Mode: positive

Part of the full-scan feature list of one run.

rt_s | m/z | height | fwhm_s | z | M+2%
933 | 756.725 | 2.3e1 | 9 | - | -
933 | 593.585 | 6.7e1 | 6 | - | -
933 | 640.578 | 4.4e1 | 4 | - | -
933 | 145.957 | 4.0e1 | 4 | - | -
934 | 620.602 | 1.1e2 | 5 | - | -
934 | 577.555 | 7.8e1 | 4 | - | -
934 | 581.583 | 6.5e1 | 4 | - | -
934 | 667.678 | 4.4e1 | 7 | - | -
934 | 641.615 | 3.1e1 | 3 | - | -
934 | 510.510 | 1.1e2 | 8 | - | -
934 | 551.535 | 7.7e1 | 7 | - | -
934 | 530.477 | 3.1e1 | 4 | - | -
935 | 622.623 | 1.0e2 | 5 | - | -
935 | 646.621 | 8.6e1 | 5 | - | -
935 | 546.503 | 7.8e1 | 6 | - | -
935 | 644.617 | 7.1e1 | 3 | - | -
935 | 700.669 | 5.0e1 | 6 | - | -
935 | 670.645 | 4.9e1 | 6 | - | -
935 | 481.464 | 2.4e1 | 4 | - | -
935 | 385.293 | 1.7e1 | 5 | - | -
935 | 595.594 | 6.4e1 | 11 | - | -
935 | 721.726 | 1.8e1 | 3 | - | -
935 | 156.992 | 1.5e1 | 4 | - | -
936 | 512.523 | 9.0e1 | 9 | - | -
936 | 616.587 | 8.8e1 | 5 | - | -
936 | 509.475 | 4.5e1 | 4 | - | -
936 | 499.511 | 2.9e1 | 5 | - | -
936 | 147.944 | 1.7e1 | 4 | - | -
936 | 384.353 | 6.7e1 | 3 | - | -
936 | 638.667 | 6.4e1 | 4 | - | -
936 | 511.501 | 3.9e1 | 3 | - | -
936 | 114.012 | 2.1e1 | 4 | - | -
937 | 534.508 | 9.8e1 | 8 | - | -
937 | 630.600 | 8.7e1 | 7 | - | -
937 | 646.613 | 8.1e1 | 4 | - | -
937 | 664.673 | 6.9e1 | 6 | - | -
937 | 413.275 | 4.1e1 | 6 | - | -
937 | 243.880 | 2.8e1 | 3 | - | -
937 | 158.975 | 2.5e1 | 4 | - | -
937 | 140.995 | 9.4e1 | 6 | - | -
937 | 650.662 | 9.4e1 | 8 | - | -
937 | 630.589 | 8.1e1 | 6 | - | -
937 | 494.471 | 5.9e1 | 6 | - | -
937 | 223.992 | 5.6e1 | 7 | - | -
937 | 682.588 | 2.1e1 | 6 | - | -
938 | 609.612 | 6.1e1 | 4 | - | -
938 | 631.584 | 4.5e1 | 4 | - | -
938 | 110.016 | 2.7e1 | 6 | - | -
938 | 523.500 | 6.2e1 | 5 | - | -
938 | 166.000 | 3.5e1 | 3 | - | -
938 | 686.676 | 3.5e1 | 4 | - | -
938 | 675.653 | 3.3e1 | 7 | - | -
938 | 519.453 | 2.2e1 | 3 | - | -
938 | 100.960 | 1.7e1 | 8 | - | -
939 | 602.569 | 1.0e2 | 17 | - | -
939 | 546.508 | 6.7e1 | 4 | - | -
939 | 525.521 | 6.1e1 | 5 | - | -
939 | 684.652 | 3.9e1 | 5 | - | -
939 | 743.701 | 1.9e1 | 5 | - | -
939 | 723.710 | 1.9e1 | 6 | - | -
939 | 146.984 | 4.0e1 | 9 | - | -
939 | 138.983 | 2.1e1 | 10 | - | -
939 | 399.318 | 1.3e1 | 4 | - | -
940 | 384.345 | 8.9e1 | 3 | - | -
940 | 635.624 | 6.8e1 | 11 | - | -
940 | 186.981 | 6.1e1 | 4 | - | -
940 | 569.583 | 5.8e1 | 9 | - | -
940 | 601.556 | 5.0e1 | 8 | - | -
941 | 520.489 | 8.1e1 | 8 | - | -
941 | 495.469 | 2.5e1 | 4 | - | -
941 | 616.585 | 9.8e1 | 4 | - | -
941 | 607.598 | 9.1e1 | 10 | - | -
941 | 112.518 | 6.7e1 | 10 | - | -
941 | 541.554 | 6.5e1 | 6 | - | -
941 | 490.425 | 2.1e1 | 3 | - | -
941 | 450.415 | 1.9e1 | 5 | - | -
942 | 646.628 | 9.7e1 | 5 | - | -
942 | 674.660 | 8.3e1 | 5 | - | -
942 | 563.539 | 8.2e1 | 11 | - | -
942 | 551.527 | 7.4e1 | 11 | - | -
942 | 182.965 | 6.4e1 | 8 | - | -
942 | 561.528 | 4.2e1 | 6 | - | -
942 | 638.657 | 8.6e1 | 4 | - | -
942 | 508.496 | 8.0e1 | 5 | - | -
942 | 496.481 | 7.0e1 | 7 | - | -
942 | 586.534 | 6.3e1 | 6 | - | -
942 | 629.559 | 4.7e1 | 3 | - | -
942 | 527.520 | 3.3e1 | 5 | - | -
942 | 754.712 | 2.3e1 | 4 | - | -
942 | 365.114 | 1.9e1 | 8 | - | -
943 | 553.561 | 8.1e1 | 5 | - | -
943 | 549.518 | 6.0e1 | 8 | - | -
943 | 115.966 | 2.9e1 | 7 | - | -
943 | 165.992 | 2.8e1 | 14 | - | -
943 | 141.984 | 8.2e1 | 4 | - | -
943 | 661.653 | 6.4e1 | 4 | - | -
943 | 145.958 | 4.8e1 | 8 | - | -
943 | 103.958 | 2.9e1 | 6 | - | -
943 | 533.509 | 2.2e1 | 6 | - | -
943 | 748.780 | 1.7e1 | 2 | - | -
944 | 591.562 | 7.7e1 | 12 | - | -
944 | 577.542 | 7.2e1 | 5 | - | -
944 | 671.613 | 3.1e1 | 5 | - | -
944 | 505.474 | 2.2e1 | 4 | - | -
944 | 516.422 | 1.7e1 | 5 | - | -
944 | 602.568 | 1.1e2 | 7 | - | -
944 | 522.495 | 1.0e2 | 5 | - | -
944 | 567.562 | 9.0e1 | 6 | - | -
944 | 547.513 | 4.1e1 | 7 | - | -
945 | 596.607 | 1.1e2 | 17 | - | -
945 | 662.652 | 1.0e2 | 8 | - | -
945 | 510.498 | 1.0e2 | 5 | - | -
945 | 690.683 | 6.1e1 | 10 | - | -
945 | 647.635 | 5.7e1 | 6 | - | -
945 | 186.987 | 5.2e1 | 6 | - | -
945 | 686.638 | 4.6e1 | 5 | - | -
945 | 509.473 | 3.2e1 | 3 | - | -
945 | 616.578 | 1.1e2 | 11 | - | -
945 | 648.639 | 1.0e2 | 15 | - | -
945 | 610.622 | 9.4e1 | 9 | - | -
945 | 532.496 | 6.3e1 | 10 | - | -
945 | 470.472 | 4.1e1 | 4 | - | -
945 | 715.675 | 2.8e1 | 5 | - | -
945 | 454.448 | 2.0e1 | 4 | - | -
946 | 512.517 | 8.9e1 | 9 | - | -
946 | 651.660 | 4.7e1 | 5 | - | -
946 | 704.709 | 4.2e1 | 2 | - | -
946 | 492.455 | 3.9e1 | 3 | - | -
947 | 144.986 | 7.6e1 | 10 | - | -
947 | 643.601 | 5.3e1 | 12 | - | -
947 | 713.688 | 1.9e1 | 3 | - | -
947 | 140.997 | 7.4e1 | 8 | - | -
947 | 619.602 | 7.1e1 | 4 | - | -
947 | 354.200 | 4.5e1 | 5 | - | -
948 | 579.563 | 9.4e1 | 4 | - | -
948 | 484.491 | 5.4e1 | 6 | - | -
948 | 147.943 | 1.6e1 | 6 | - | -
948 | 650.652 | 1.1e2 | 10 | - | -
948 | 526.535 | 9.7e1 | 3 | - | -
948 | 652.673 | 7.0e1 | 5 | - | -
948 | 520.491 | 7.0e1 | 3 | - | -
948 | 186.981 | 6.6e1 | 4 | - | -
948 | 651.645 | 6.3e1 | 4 | - | -
948 | 663.641 | 6.2e1 | 4 | - | -
948 | 539.540 | 6.0e1 | 5 | - | -
948 | 561.517 | 5.1e1 | 8 | - | -
948 | 708.659 | 4.2e1 | 4 | - | -
948 | 611.499 | 2.0e1 | 6 | - | -
948 | 517.453 | 1.6e1 | 6 | - | -
949 | 111.519 | 9.0e1 | 6 | - | -
949 | 644.609 | 8.8e1 | 8 | - | -
949 | 546.512 | 6.6e1 | 3 | - | -
949 | 732.723 | 3.7e1 | 7 | - | -
949 | 600.552 | 8.2e1 | 3 | - | -
949 | 611.637 | 5.7e1 | 3 | - | -
949 | 639.657 | 3.7e1 | 6 | - | -
949 | 443.338 | 1.9e1 | 6 | - | -
950 | 506.470 | 6.1e1 | 6 | - | -
950 | 574.534 | 1.0e2 | 32 | - | -
950 | 141.986 | 7.3e1 | 9 | - | -
950 | 478.435 | 2.4e1 | 4 | - | -
951 | 546.502 | 8.2e1 | 4 | - | -
951 | 498.505 | 7.8e1 | 11 | - | -
951 | 494.474 | 6.5e1 | 10 | - | -
951 | 716.715 | 5.4e1 | 3 | - | -
951 | 113.021 | 4.5e1 | 6 | - | -
951 | 497.486 | 3.4e1 | 7 | - | -
951 | 102.092 | 1.5e1 | 5 | - | -
952 | 522.503 | 1.1e2 | 14 | - | -
952 | 526.527 | 9.2e1 | 4 | - | -
952 | 496.491 | 7.8e1 | 9 | - | -
952 | 565.554 | 9.8e1 | 17 | - | -
952 | 639.642 | 5.9e1 | 3 | - | -
952 | 186.989 | 5.5e1 | 7 | - | -
952 | 653.596 | 2.8e1 | 5 | - | -
953 | 593.590 | 9.5e1 | 5 | - | -
953 | 560.526 | 9.0e1 | 10 | - | -
953 | 577.555 | 7.4e1 | 3 | - | -
953 | 464.422 | 2.2e1 | 3 | - | -
953 | 588.556 | 1.0e2 | 6 | - | -
953 | 407.335 | 4.7e1 | 3 | - | -
953 | 535.506 | 4.3e1 | 5 | - | -
953 | 706.718 | 4.2e1 | 4 | - | -
953 | 393.284 | 1.8e1 | 6 | - | -
954 | 660.636 | 9.2e1 | 8 | - | -
954 | 591.569 | 8.6e1 | 5 | - | -
954 | 569.572 | 8.2e1 | 5 | - | -
954 | 595.592 | 8.1e1 | 8 | - | -
954 | 520.484 | 7.7e1 | 11 | - | -
954 | 690.676 | 6.2e1 | 3 | - | -
954 | 492.462 | 4.2e1 | 2 | - | -
954 | 142.994 | 3.2e1 | 7 | - | -
954 | 223.988 | 3.2e1 | 4 | - | -
954 | 101.514 | 1.9e1 | 4 | - | -
954 | 610.625 | 1.1e2 | 8 | - | -
954 | 581.577 | 9.0e1 | 13 | - | -
954 | 642.603 | 8.2e1 | 11 | - | -
954 | 672.647 | 7.1e1 | 7 | - | -
955 | 143.962 | 7.4e1 | 9 | - | -
955 | 707.706 | 4.0e1 | 5 | - | -
955 | 712.680 | 3.7e1 | 6 | - | -
955 | 728.677 | 3.1e1 | 4 | - | -
955 | 103.958 | 2.4e1 | 9 | - | -
955 | 607.598 | 8.6e1 | 4 | - | -
955 | 605.579 | 8.0e1 | 9 | - | -
955 | 623.619 | 6.9e1 | 4 | - | -
955 | 383.304 | 5.3e1 | 4 | - | -
955 | 136.028 | 2.5e1 | 5 | - | -
955 | 733.738 | 2.3e1 | 7 | - | -
956 | 648.638 | 1.1e2 | 6 | - | -
956 | 441.330 | 5.9e1 | 3 | - | -
956 | 746.729 | 3.1e1 | 5 | - | -
956 | 748.751 | 2.9e1 | 4 | - | -
956 | 685.403 | 1.2e1 | 4 | - | -
957 | 528.538 | 4.5e1 | 7 | - | -
957 | 715.634 | 2.0e1 | 5 | - | -
957 | 399.296 | 1.9e1 | 4 | - | -
957 | 602.561 | 1.1e2 | 10 | - | -
957 | 637.645 | 6.8e1 | 2 | - | -
957 | 509.494 | 3.7e1 | 8 | - | -
958 | 630.593 | 9.6e1 | 9 | - | -
958 | 534.505 | 9.3e1 | 13 | - | -
958 | 672.628 | 7.4e1 | 3 | - | -
958 | 689.680 | 4.9e1 | 13 | - | -
958 | 696.651 | 4.2e1 | 5 | - | -
958 | 339.282 | 3.3e1 | 3 | - | -
958 | 102.087 | 2.0e1 | 6 | - | -
959 | 593.581 | 8.8e1 | 3 | - | -
959 | 628.574 | 7.3e1 | 5 | - | -
959 | 111.521 | 6.8e1 | 12 | - | -
959 | 525.519 | 6.7e1 | 14 | - | -
959 | 570.468 | 2.5e1 | 5 | - | -
959 | 531.398 | 2.2e1 | 5 | - | -
959 | 621.611 | 8.9e1 | 4 | - | -
959 | 688.668 | 6.3e1 | 11 | - | -
959 | 186.981 | 4.3e1 | 8 | - | -
959 | 146.984 | 3.6e1 | 10 | - | -
960 | 593.594 | 9.2e1 | 4 | - | -
960 | 605.588 | 8.3e1 | 7 | - | -
960 | 644.609 | 8.2e1 | 4 | - | -
960 | 581.578 | 8.0e1 | 5 | - | -
960 | 682.655 | 5.6e1 | 6 | - | -
960 | 228.201 | 4.4e1 | 3 | - | -
960 | 638.665 | 8.8e1 | 4 | - | -
960 | 639.655 | 4.6e1 | 3 | - | -
960 | 413.279 | 4.5e1 | 4 | - | -
960 | 691.660 | 4.3e1 | 4 | - | -
960 | 147.940 | 2.1e1 | 8 | - | -
960 | 115.964 | 1.7e1 | 5 | - | -
961 | 548.519 | 1.1e2 | 12 | 1 | -
961 | 664.663 | 1.0e2 | 13 | - | -
961 | 678.693 | 8.9e1 | 5 | - | -
961 | 142.987 | 2.2e1 | 5 | - | -
961 | 149.935 | 1.6e1 | 4 | - | -
961 | 332.295 | 1.0e2 | 5 | - | -
961 | 656.614 | 7.3e1 | 5 | - | -
961 | 658.635 | 7.2e1 | 3 | - | -
961 | 532.480 | 5.5e1 | 3 | - | -
961 | 112.518 | 4.8e1 | 9 | - | -
961 | 627.533 | 2.3e1 | 5 | - | -
962 | 676.677 | 9.6e1 | 7 | - | -
962 | 678.675 | 8.3e1 | 8 | - | -
962 | 584.575 | 6.9e1 | 4 | - | -
962 | 665.677 | 5.8e1 | 5 | - | -
962 | 470.475 | 3.9e1 | 8 | - | -
962 | 553.551 | 8.2e1 | 15 | - | -
962 | 628.581 | 7.3e1 | 5 | - | -
962 | 645.618 | 6.3e1 | 4 | - | -
962 | 680.691 | 5.8e1 | 5 | - | -
962 | 397.293 | 5.6e1 | 5 | - | -
962 | 684.644 | 5.4e1 | 4 | - | -
962 | 728.678 | 3.5e1 | 5 | - | -
962 | 515.423 | 2.7e1 | 5 | - | -
962 | 481.420 | 2.4e1 | 5 | - | -
963 | 588.552 | 1.0e2 | 8 | - | -
963 | 565.546 | 8.2e1 | 9 | - | -
963 | 633.602 | 7.9e1 | 3 | - | -
963 | 158.971 | 5.3e1 | 13 | - | -
963 | 683.602 | 2.6e1 | 6 | - | -
963 | 512.520 | 8.4e1 | 6 | - | -
963 | 551.536 | 7.3e1 | 4 | - | -
963 | 537.501 | 5.2e1 | 3 | - | -
963 | 338.347 | 5.0e1 | 5 | - | -
963 | 691.672 | 3.8e1 | 4 | - | -
963 | 740.692 | 2.6e1 | 3 | - | -
964 | 624.630 | 9.9e1 | 3 | - | -
964 | 539.539 | 6.6e1 | 4 | - | -
965 | 596.602 | 1.1e2 | 4 | - | -
965 | 458.475 | 1.6e1 | 6 | - | -
965 | 635.623 | 8.6e1 | 4 | - | -
965 | 690.692 | 8.1e1 | 4 | - | -
965 | 569.579 | 6.9e1 | 3 | - | -
965 | 673.650 | 5.7e1 | 11 | - | -
966 | 579.563 | 9.5e1 | 6 | - | -
966 | 100.011 | 1.6e1 | 4 | - | -
966 | 610.622 | 1.1e2 | 4 | - | -
966 | 619.585 | 7.5e1 | 5 | - | -
966 | 100.511 | 5.1e1 | 4 | - | -
966 | 742.683 | 2.9e1 | 3 | - | -
966 | 499.512 | 2.2e1 | 5 | - | -
967 | 406.331 | 1.0e2 | 20 | - | -
967 | 454.431 | 1.9e1 | 5 | - | -
967 | 644.617 | 9.6e1 | 12 | - | -
967 | 537.521 | 6.3e1 | 5 | - | -
967 | 601.547 | 6.0e1 | 5 | - | -
968 | 522.506 | 9.8e1 | 10 | - | -
968 | 226.959 | 9.1e1 | 5 | - | -
968 | 609.605 | 8.4e1 | 13 | - | -
968 | 532.481 | 6.0e1 | 8 | - | -
968 | 558.505 | 5.1e1 | 5 | - | -
968 | 480.455 | 3.8e1 | 9 | - | -
968 | 129.992 | 2.9e1 | 3 | - | -
968 | 588.541 | 1.1e2 | 4 | - | -
968 | 100.508 | 5.9e1 | 6 | - | -
968 | 702.683 | 5.8e1 | 5 | - | -
968 | 731.713 | 3.2e1 | 6 | - | -
969 | 635.634 | 8.7e1 | 6 | - | -
969 | 496.493 | 7.7e1 | 6 | - | -
969 | 692.697 | 7.6e1 | 9 | - | -
969 | 184.991 | 6.9e1 | 3 | - | -
969 | 516.439 | 2.5e1 | 4 | - | -
969 | 740.735 | 2.6e1 | 5 | - | -
970 | 540.552 | 1.0e2 | 7 | - | -
970 | 595.594 | 8.0e1 | 8 | - | -
970 | 647.618 | 6.9e1 | 6 | - | -
970 | 521.480 | 3.7e1 | 4 | - | -
970 | 699.625 | 3.5e1 | 5 | - | -
970 | 102.080 | 1.6e1 | 3 | - | -
970 | 660.635 | 1.1e2 | 4 | - | -
970 | 338.342 | 1.0e2 | 3 | - | -
970 | 672.645 | 9.3e1 | 5 | - | -
970 | 658.622 | 8.7e1 | 7 | - | -
970 | 555.566 | 5.9e1 | 4 | - | -
970 | 626.590 | 5.8e1 | 4 | - | -
970 | 716.724 | 4.6e1 | 2 | - | -
970 | 112.516 | 1.7e1 | 8 | - | -
971 | 619.597 | 1.0e2 | 7 | - | -
971 | 630.592 | 1.0e2 | 5 | - | -
971 | 614.562 | 8.2e1 | 8 | - | -
971 | 338.348 | 8.2e1 | 4 | - | -
971 | 250.179 | 7.7e1 | 2 | - | -
971 | 628.581 | 7.4e1 | 4 | - | -
971 | 662.654 | 1.1e2 | 14 | - | -
971 | 663.678 | 4.6e1 | 4 | - | -
971 | 141.988 | 3.4e1 | 5 | - | -
971 | 186.982 | 3.1e1 | 9 | - | -
972 | 588.553 | 9.7e1 | 6 | - | -
972 | 510.498 | 8.3e1 | 19 | 1 | -
972 | 567.569 | 8.0e1 | 4 | - | -
972 | 534.499 | 9.0e1 | 4 | - | -
972 | 642.587 | 7.8e1 | 5 | - | -
972 | 686.657 | 6.8e1 | 6 | - | -
972 | 158.966 | 5.2e1 | 4 | - | -
972 | 523.497 | 4.6e1 | 4 | - | -
972 | 165.993 | 1.7e1 | 3 | - | -
973 | 548.518 | 1.1e2 | 10 | - | -
973 | 602.565 | 1.0e2 | 9 | - | -
973 | 607.597 | 9.1e1 | 14 | - | -
973 | 652.650 | 7.7e1 | 3 | - | -
973 | 664.661 | 9.6e1 | 8 | - | -
973 | 674.654 | 8.6e1 | 11 | - | -
973 | 726.688 | 3.2e1 | 6 | - | -
974 | 688.682 | 7.4e1 | 5 | - | -
974 | 586.538 | 6.8e1 | 8 | - | -
974 | 716.703 | 6.6e1 | 5 | 1 | -
974 | 184.991 | 6.4e1 | 13 | - | -
974 | 365.113 | 3.0e1 | 8 | - | -
974 | 735.747 | 1.9e1 | 4 | - | -
974 | 600.543 | 7.0e1 | 3 | - | -
974 | 659.638 | 6.1e1 | 6 | - | -
974 | 472.473 | 2.4e1 | 5 | - | -
974 | 774.764 | 2.1e1 | 6 | - | -
974 | 105.953 | 1.6e1 | 5 | - | -
975 | 631.593 | 6.7e1 | 6 | - | -
975 | 100.509 | 4.0e1 | 12 | - | -
975 | 708.686 | 3.8e1 | 2 | - | -
975 | 136.026 | 3.2e1 | 5 | - | -
975 | 739.676 | 2.0e1 | 3 | - | -
975 | 508.490 | 7.5e1 | 8 | - | -
975 | 639.625 | 6.7e1 | 5 | - | -
975 | 645.606 | 6.4e1 | 4 | - | -
976 | 623.626 | 9.3e1 | 4 | - | -
976 | 644.614 | 9.1e1 | 6 | - | -
976 | 755.666 | 2.2e1 | 5 | - | -
976 | 597.621 | 5.6e1 | 5 | - | -
976 | 575.525 | 5.2e1 | 5 | - | -
976 | 667.678 | 4.5e1 | 6 | - | -
977 | 579.571 | 8.8e1 | 10 | - | -
977 | 692.708 | 8.7e1 | 11 | - | -
977 | 672.648 | 7.6e1 | 11 | - | -
977 | 525.525 | 5.5e1 | 4 | - | -
977 | 675.647 | 5.3e1 | 4 | - | -
977 | 115.088 | 2.1e1 | 4 | - | -
977 | 595.590 | 1.0e2 | 6 | - | -
977 | 567.559 | 8.4e1 | 7 | - | -
977 | 647.626 | 7.8e1 | 7 | - | -
977 | 591.551 | 7.3e1 | 4 | - | -
977 | 430.917 | 5.3e1 | 12 | - | -
977 | 689.675 | 4.8e1 | 3 | - | -
978 | 593.582 | 9.1e1 | 7 | - | -
